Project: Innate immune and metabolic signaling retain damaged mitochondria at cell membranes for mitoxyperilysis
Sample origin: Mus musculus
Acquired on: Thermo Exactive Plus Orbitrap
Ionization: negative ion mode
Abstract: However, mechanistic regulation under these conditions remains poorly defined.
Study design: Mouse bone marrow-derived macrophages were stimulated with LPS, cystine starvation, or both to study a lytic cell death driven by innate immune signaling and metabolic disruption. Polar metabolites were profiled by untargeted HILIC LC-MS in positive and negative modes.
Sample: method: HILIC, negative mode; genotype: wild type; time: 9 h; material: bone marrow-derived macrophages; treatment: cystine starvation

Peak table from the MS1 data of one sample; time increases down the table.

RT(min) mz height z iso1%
42.09 269.2483 2.2e5 1 18
42.09 352.2130 1.9e5 - -
42.09 196.9843 1.1e5 - -
42.09 351.2209 6.9e4 - -
42.09 208.0979 6.4e4 - -
42.09 135.0452 4.8e4 - -
42.09 168.9806 4.3e4 - -
42.13 221.1547 1.3e5 - -
42.13 271.8873 7.7e4 - -
42.13 428.8736 5.1e4 - -
42.13 388.2703 4.4e4 - -
42.13 209.1547 4.2e4 - -
42.13 245.9835 4.1e4 - -
42.18 233.1546 3.7e5 1 12
42.18 274.1810 3.2e5 1 19
42.18 215.0514 2.2e5 1 11
42.18 233.0276 1.4e5 - -
42.18 227.0048 1.2e5 - -
42.18 206.1549 9.8e4 - -
42.18 167.9833 6.6e4 - -
42.22 166.9838 8.4e5 1 2
42.22 240.8706 6.4e4 - -
42.22 144.0455 5.6e4 - -
42.22 159.8939 5.3e4 - -
42.22 160.8927 5.0e4 - -
42.22 99.0088 4.2e4 - -
42.26 482.2541 8.3e4 2 55
42.26 162.8934 6.2e4 - -
42.26 232.9245 6.1e4 - -
42.26 238.8700 4.2e4 - -
42.30 247.8428 6.6e5 - -
42.30 227.7935 2.6e5 - -
42.30 138.8602 2.1e5 - -
42.30 249.8404 1.8e5 - -
42.30 232.7639 7.2e4 - -
42.30 307.0773 6.7e4 1 29
42.30 289.0868 6.2e4 1 17
42.30 336.7756 6.2e4 - -
42.30 483.2623 4.8e4 2 43
42.30 258.0516 4.7e4 - -
42.30 237.8711 4.3e4 - -
42.34 245.8448 5.5e5 1 3
42.34 391.2885 5.4e5 1 17
42.34 312.7309 2.3e5 - -
42.34 196.9943 2.0e5 - -
42.34 314.7287 1.5e5 - -
42.34 236.8790 1.3e5 - -
42.34 310.7331 1.1e5 - -
42.34 269.8891 8.4e4 - -
42.34 234.7613 5.6e4 - -
42.34 316.7264 5.1e4 - -
42.34 234.8720 4.3e4 - -
42.34 334.7775 4.2e4 - -
42.42 220.9709 1.1e5 - -
42.42 208.9346 9.1e4 - -
42.42 145.0506 5.0e4 - -
42.46 94.9806 6.9e5 - -
42.46 158.8468 2.2e5 - -
42.46 230.7662 6.2e4 - -
42.51 164.8362 1.1e6 - -
42.51 441.2628 4.5e4 1 28
42.55 465.3071 3.3e5 1 23
42.55 76.9697 1.1e5 - -
42.55 166.8332 9.6e4 - -
42.63 788.5484 9.5e4 1 50
42.67 161.8425 8.3e4 - -
42.67 163.8396 7.0e4 - -
42.71 92.9279 1.5e5 - -
42.71 844.4951 9.2e4 1 22
42.75 236.1766 4.4e4 - -
42.80 813.9811 8.4e4 2 100
42.84 843.9935 9.0e4 1 53
43.34 189.8582 5.9e5 - -
43.34 259.8158 6.8e4 - -
43.38 738.3476 5.7e4 1 43
43.55 141.8681 4.2e5 - -
43.59 187.8611 9.3e5 - -
43.59 185.8656 4.1e4 - -
43.63 143.8652 2.5e5 - -
43.63 191.8551 6.5e4 - -
43.67 255.8219 2.0e5 - -
43.76 214.8799 1.0e5 - -
43.76 766.3807 6.6e4 1 37
43.80 257.8190 2.0e5 - -
43.80 130.9313 1.8e5 - -
43.84 216.8803 4.5e4 - -
44.09 243.8991 1.7e5 - -
44.09 245.8945 6.2e4 - -
